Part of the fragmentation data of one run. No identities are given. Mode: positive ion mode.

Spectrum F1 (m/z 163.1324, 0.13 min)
strong (>30%): 77.0410
medium (5-30%): 55.9352 56.9429 60.9910 63.0229 64.0342 79.0596 80.9441 84.0790 84.9595 91.0564 105.0376 115.0517

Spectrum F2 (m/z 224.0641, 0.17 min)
strong (>30%): 192.0025 208.0309
medium (5-30%): 73.0494 119.0012 120.0009 134.0164 163.9723 165.9849 207.0346 210.0134
weak (<5%): 74.0519 75.0309 97.9603 116.0035 118.9249 133.0116 162.9684 176.9810 191.0034

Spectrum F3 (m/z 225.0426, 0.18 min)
strong (>30%): 209.0280
medium (5-30%): 105.0351 147.8995 166.9797 177.9746 191.0272 192.9928 193.0041 207.0279 211.0136
weak (<5%): 56.9733 77.0355 192.9774

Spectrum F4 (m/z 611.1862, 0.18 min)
strong (>30%): 221.0761 281.0506 355.0600 356.0683 356.0821 401.9739 611.1790
medium (5-30%): 147.0683 221.0902 222.0958 267.0055
weak (<5%): 73.0516

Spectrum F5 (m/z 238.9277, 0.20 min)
strong (>30%): 55.9353 72.9379 84.9608 120.9086 134.8913 135.9056 151.8968 156.8852 156.8985 197.9015 197.9097 197.9209 221.0829
medium (5-30%): 56.9669 71.9290 73.0514 77.0380 79.0583 91.0554 100.1105 109.1044 118.9187 133.0149 152.8985 152.9082 165.0713 167.9046 169.0752 169.8979 169.9071 174.8677 180.9057 185.8945 185.9011 197.1282 202.8781

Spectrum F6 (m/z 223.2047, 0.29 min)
strong (>30%): 191.0008 207.0318
medium (5-30%): 73.0484 118.9979 133.0132 160.9540 162.9691 164.9852
weak (<5%): 75.0273 115.0024 149.0235 175.9775 189.0208 209.0099

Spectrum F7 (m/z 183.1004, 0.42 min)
strong (>30%): 55.9374 56.9452 97.9695
medium (5-30%): 72.9383 77.0415 80.9764 96.9379 98.9844 100.9312 105.0376 113.9628 141.9557
weak (<5%): 68.9443 71.9308

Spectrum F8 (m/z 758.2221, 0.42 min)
strong (>30%): 281.0399 281.0529 341.0280 415.0400 429.0787
medium (5-30%): 147.0701 221.0767 221.0907 326.9833 355.0605 355.0750 429.1033 503.0774

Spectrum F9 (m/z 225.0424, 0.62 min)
strong (>30%): 192.9988 209.0284
medium (5-30%): 73.0502 118.9910 120.9962 135.0143 147.9038 162.9463 164.9674 191.0006 192.0074 207.0322 211.0064
weak (<5%): 75.0468 80.9428 113.0877 117.0020 147.0049 166.9787 190.9925

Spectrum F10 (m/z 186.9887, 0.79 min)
strong (>30%): 55.9369 56.9446 72.9382 100.9329
medium (5-30%): 59.9329 71.9332 84.9608 89.9403 95.0881 96.9613 97.9688 100.9568 105.9345 117.9366 128.9489 144.9230 145.9296
weak (<5%): 55.0558 56.9674 60.9415 67.0580 70.9555 74.9558 76.0280 79.0560 81.0704 85.0657 91.0536 101.9388 113.9628 127.0524 140.9536 141.9550 145.9220 145.9498 159.0731

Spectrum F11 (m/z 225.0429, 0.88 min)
strong (>30%): 192.9981 209.0299
medium (5-30%): 73.0467 162.9514 166.0633 166.9839 191.0060 207.0376 211.0100
weak (<5%): 101.9500 105.0318 114.9976 116.9974 120.9948 133.0152 134.0153 135.0099 144.9212 150.9477 164.9651 189.0239 190.9902 192.0044 225.0453

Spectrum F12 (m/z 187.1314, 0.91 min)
strong (>30%): 55.9373 56.9451 72.9392 100.9316
medium (5-30%): 53.0445 59.9323 60.9959 67.0558 71.9325 81.0731 84.9605 89.9353 95.0868 97.9687 100.9583 102.9486 105.9353 113.9624 117.9388 122.9443 128.0617 128.9446 128.9538 143.0763 145.9298
weak (<5%): 60.9430 73.9467 74.9539 85.0333 115.0569 116.9470 117.9296 140.9773

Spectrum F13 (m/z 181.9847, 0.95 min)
strong (>30%): 55.9346 67.9358 72.9398 80.9476 120.9534 122.9505 140.9573
medium (5-30%): 54.9393 55.0228 55.9452 56.9434 60.9407 62.9838 63.9451 65.0415 69.0385 71.9320 72.0479 89.9399 92.0523 96.9739 98.9742 99.9298 100.9275 100.9362 100.9435 105.9385 112.0733 117.9389 132.9075 134.8884 136.0774 136.1089 140.9667 153.0644
weak (<5%): 77.0398

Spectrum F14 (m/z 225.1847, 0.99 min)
strong (>30%): 192.9986 209.0300
medium (5-30%): 73.0471 118.9992 162.9493 164.9670 166.9819 177.9755 190.9994 191.0196 207.0302
weak (<5%): 67.9360 75.0281 77.0384 105.0334 115.0008 116.9989 120.9917 133.0139 135.0113 147.0450 147.9028 153.0722 167.0728 178.9859 180.9535 192.0010 208.0307 211.0126

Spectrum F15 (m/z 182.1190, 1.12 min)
strong (>30%): 70.0672 122.9478
medium (5-30%): 67.9343 84.0817
weak (<5%): 154.0883

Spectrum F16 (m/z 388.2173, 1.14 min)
strong (>30%): 73.0485 250.9679 267.0007 355.0734
medium (5-30%): 55.0560 101.0629 133.0134 207.0345 222.9374 232.1466 248.9903 265.0165 268.9692 268.9823 281.0490 285.0084 371.0984 388.2158
weak (<5%): 60.0600 111.0413 112.0868 129.0535 139.0938 178.9976 215.1174 328.2054

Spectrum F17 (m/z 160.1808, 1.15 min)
strong (>30%): 56.9452 72.0809 100.9309
medium (5-30%): 55.9350 55.9397 71.9286 72.9385 73.9386 86.0913 97.9662 97.9733 100.9565 115.0532 118.9447 126.1238 128.9367
weak (<5%): 77.0379

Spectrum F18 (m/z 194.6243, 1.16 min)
strong (>30%): 70.0681 77.0369 107.0497 135.0445
medium (5-30%): 53.0403 55.9430 58.0719 69.9874 70.9758 79.0538 84.9606 86.0972 93.0466 98.9727 112.0096 173.0873 175.1185
weak (<5%): 83.0584 134.8972

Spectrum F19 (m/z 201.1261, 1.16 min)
strong (>30%): 108.9608 138.9723 182.9615
medium (5-30%): 55.9367 55.9462 56.0560 56.9455 64.9725 67.9377 68.9880 70.0673 70.9588 71.9269 72.9375 80.9699 82.9842 84.0866 84.9612 97.9669 97.9735 100.9308 110.0737 128.0752 154.9702
weak (<5%): 69.9886 77.0397 83.0011 116.0703

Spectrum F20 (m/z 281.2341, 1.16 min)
strong (>30%): 84.9603 124.9391 151.0307 198.9416 248.9936
medium (5-30%): 70.0690 84.0822 108.9576 110.0653 112.1111 149.0224 154.9504 160.9880 182.9613 188.9287 191.0003 199.1274 207.0307 216.9515
weak (<5%): 121.0216

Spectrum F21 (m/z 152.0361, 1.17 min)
strong (>30%): 67.0211 68.9839 69.9853
medium (5-30%): 66.0223 70.0696 83.0162 111.0118
weak (<5%): 56.0521 65.9295 70.9827 82.0164 84.0827 86.9942 87.9934 110.0104

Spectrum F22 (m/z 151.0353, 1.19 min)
strong (>30%): 68.9845
medium (5-30%): 66.0212 82.0147 110.0090
weak (<5%): 86.9943

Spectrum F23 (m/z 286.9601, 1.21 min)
strong (>30%): 178.9510 185.9595 222.9422
medium (5-30%): 84.9617 108.9618 110.9611 111.9623 120.9462 122.9637 124.9375 134.9621 141.9665 148.9416 150.9585 154.9635 160.9013 166.9606 176.9098 182.9515 184.9609 194.9451 196.9275 198.9411 203.9705 240.9556 262.8546 268.9518 274.8999 278.8332
weak (<5%): 64.9751 109.9653 139.9749 144.9204 157.9671 158.8990 182.9684

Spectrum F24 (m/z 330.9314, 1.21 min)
strong (>30%): 84.9602 180.9507 182.9604 198.9415 224.9391
medium (5-30%): 108.9587 122.9425 124.9409 136.9620 138.9756 140.9159 152.9594 154.9468 173.9244 182.9160 184.9001 196.9417 200.9697 214.9161 222.9537 242.9470 262.8877 271.0213
weak (<5%): 142.9074 144.9204 154.9604 157.0836 159.9046 170.9330 192.8762 196.9071 224.9637 229.8997 231.8999 278.8508 286.8540

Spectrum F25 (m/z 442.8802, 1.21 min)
strong (>30%): 178.9540 214.9179 222.9412 336.9236
medium (5-30%): 84.9593 140.9170 154.9433 170.9201 182.9632 186.9283 194.9387 198.9439 224.9420 240.9187 240.9574 286.9050 310.9247 310.9338 328.8968 337.8992 338.9150 354.9247 372.9050 378.9425 382.9227
weak (<5%): 134.9591 138.9728 158.9308 180.9544 194.9525 224.8992 355.8870

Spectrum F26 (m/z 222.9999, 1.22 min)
strong (>30%): 70.0666 160.9068 191.0012 207.0301
medium (5-30%): 80.9505 82.0126 84.9605 96.9452 102.9419 118.9190 118.9984 120.9545 133.0107 136.9278 139.9566 142.9133 142.9246 143.1077 148.9422 158.0880 158.9050 160.9307 160.9535 161.9157 162.9724 163.9658 164.9808 173.0886 176.9049 177.9123 178.9577 186.9552 188.9174 197.1120 200.8914 204.9013

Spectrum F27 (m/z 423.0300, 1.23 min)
strong (>30%): 200.9200 218.9283 274.9550 303.9055 330.9834
medium (5-30%): 84.9618 140.9188 164.9860 179.9554 182.9040 182.9138 182.9626 198.9401 210.9132 222.9467 223.9372 236.9406 240.8838 254.9662 261.0406 268.8740 298.8745 302.8950 302.9125 321.9074 327.8399 340.8136 344.9691 348.8453 358.8603 362.8200 363.9513 376.9974 380.8648 381.9348 386.8154

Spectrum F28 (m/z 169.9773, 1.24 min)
strong (>30%): 68.9841
medium (5-30%): 66.0207 69.9858 86.9939 102.9436 110.0111 142.9172
weak (<5%): 67.0223 70.9803 82.0163 103.9406 118.9191 120.9544 129.0200 136.9305 144.9214 158.8988

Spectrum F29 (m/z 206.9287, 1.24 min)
strong (>30%): 102.9470 118.9200 126.9306 142.9211 144.9192 144.9432 158.8979 160.9337 188.9154 188.9295
medium (5-30%): 68.9836 70.0666 80.9791 82.9698 84.9580 108.9622 114.9866 118.9988 120.9542 129.0202 136.9318 138.9152 143.0545 143.0655 144.9030 144.9318 160.8971 162.9315 178.9003 190.9947
weak (<5%): 86.9934 146.9246 160.8915 160.9029

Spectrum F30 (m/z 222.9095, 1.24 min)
strong (>30%): 102.9413 103.9437 120.9512 131.9467 142.9201 158.9004 160.9128 163.9753 190.9983 204.9052 207.0329
medium (5-30%): 70.0668 70.9828 84.9633 104.9425 108.9852 118.9207 121.9542 122.9433 122.9486 132.9552 136.9318 138.9706 139.9653 143.9244 144.9225 144.9793 150.9417 153.9947 160.9335 161.9315 162.9330 162.9661 164.9852 176.9098 185.0329

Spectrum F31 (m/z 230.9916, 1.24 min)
strong (>30%): 102.9438 118.9212 120.9539 127.9299 142.9252 143.9242 166.9598 222.8896
medium (5-30%): 56.9673 70.0663 84.9616 86.9967 98.9799 122.9600 126.9325 130.0410 131.9394 136.9276 138.9648 145.9398 148.9389 148.9545 156.9633 158.8958 160.9349 161.9327 162.9101 162.9227 171.9263 176.9161 182.9115 184.9043 189.9399 199.0132 200.9190 224.8891

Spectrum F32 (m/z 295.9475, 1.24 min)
strong (>30%): 144.9216 162.9346 190.9256
medium (5-30%): 70.0661 116.0750 118.9177 120.9531 128.9279 136.9296 138.9646 142.9268 143.9249 146.9346 156.9613 158.8964 166.0514 174.8864 188.9358 189.9288 190.8961 198.8878 200.9190 208.9299 209.0054 221.8685 222.8873 229.8631 230.8859 236.9233 236.9364 238.8665 241.9011 254.9445 260.0656 262.8541 282.8825

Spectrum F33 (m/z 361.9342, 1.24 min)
strong (>30%): 238.8659 256.8785 302.8733
medium (5-30%): 118.9234 158.9008 176.8998 176.9142 194.9528 235.8747 249.8476 274.8815 302.9085 320.8709 326.8302 345.8135
weak (<5%): 56.9664 126.0543 182.9759 184.9162 202.8993 219.8739 230.8730 238.8960 240.9519 293.8665

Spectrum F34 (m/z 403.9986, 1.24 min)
strong (>30%): 238.8711 256.8813 302.8884
medium (5-30%): 98.9869 118.9215 158.9062 204.9028 223.8911 240.9059 256.8565 274.8948 302.0237 303.8495 316.9319 326.8009 339.8792 358.0538 385.7949
weak (<5%): 211.8900 222.8902 224.8793 241.8958 288.8932

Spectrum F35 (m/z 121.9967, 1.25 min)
strong (>30%): 102.9421
medium (5-30%): 70.0676 80.9359 80.9747 82.0577 103.9421
weak (<5%): 54.9383 62.9647

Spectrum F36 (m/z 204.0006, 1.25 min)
strong (>30%): 84.0817 102.9434 103.9445 120.9526 121.9551
medium (5-30%): 70.0688 84.0459 118.9238 130.0517 130.0848 131.9524 136.9367 139.9652 142.9196 143.9223 144.9183 144.9678 149.9634 158.8958 162.9781 172.0241 174.8738 186.1116
weak (<5%): 56.0546 67.0571 126.9511 128.9337 138.9639 144.9309 145.9375 158.0810 161.9795

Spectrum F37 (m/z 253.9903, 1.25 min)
strong (>30%): 102.9449 120.9510 145.9847 162.0573 163.9901 208.0618 222.8900
medium (5-30%): 70.0643 72.0833 118.9119 118.9257 136.9272 138.9614 142.9229 143.9184 144.0343 144.9168 148.0455 148.9601 149.9836 158.8924 161.9800 166.9606 174.9664 176.9210 176.9839 180.9162 182.9044 189.9697 192.9764 193.9639 207.9916 223.8826 224.8878 236.1056 240.8949

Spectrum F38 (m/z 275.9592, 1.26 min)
strong (>30%): 118.9202 136.9304
medium (5-30%): 70.0681 83.0619 84.0474 84.0795 95.0601 96.0652 97.0692 102.9433 113.0871 126.9279 130.0879 142.9240 144.9390 160.9324 188.9237 190.0986 191.0997 192.1028 198.8814 206.9407 234.8954 234.9052 238.1209 239.8627 240.1216
weak (<5%): 68.0546 110.0651 116.0702 130.0472 154.9382 216.8951 238.8644 239.8862 241.0877

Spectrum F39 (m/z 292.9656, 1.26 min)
strong (>30%): 114.0967 136.9309 159.9005 218.9361 238.8640 276.1429
medium (5-30%): 72.0836 84.0790 118.9237 120.9548 137.0755 142.9178 158.8929 172.9241 173.0622 182.9107 184.9062 188.9305 200.9196 200.9380 216.1326 222.8892 234.9112 256.8548 256.8688 256.8889 257.1494 274.8784 275.1554 286.8472
weak (<5%): 84.0851 102.9473 110.0704 176.9125 210.9195 216.1164

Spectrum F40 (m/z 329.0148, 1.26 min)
strong (>30%): 216.1225 222.8878 223.8910 241.8995
medium (5-30%): 84.0842 98.9876 102.9454 110.0711 112.0793 118.9196 120.9524 143.9273 148.9647 156.0752 162.9153 171.9279 176.9088 176.9688 180.9817 181.0672 204.9034 207.0016 222.9840 240.9073 263.8592 263.8706 287.9070
weak (<5%): 138.9617 142.9102 158.8970 160.9121 180.9637 191.9154

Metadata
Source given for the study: vinegar
Mass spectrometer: Agilent 5977B,  TripleTOF5600
Material: commercial vinegar
Dataset: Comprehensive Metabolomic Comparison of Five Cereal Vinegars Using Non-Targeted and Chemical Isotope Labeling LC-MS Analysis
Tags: GC-MS, LC-MS
MassIVE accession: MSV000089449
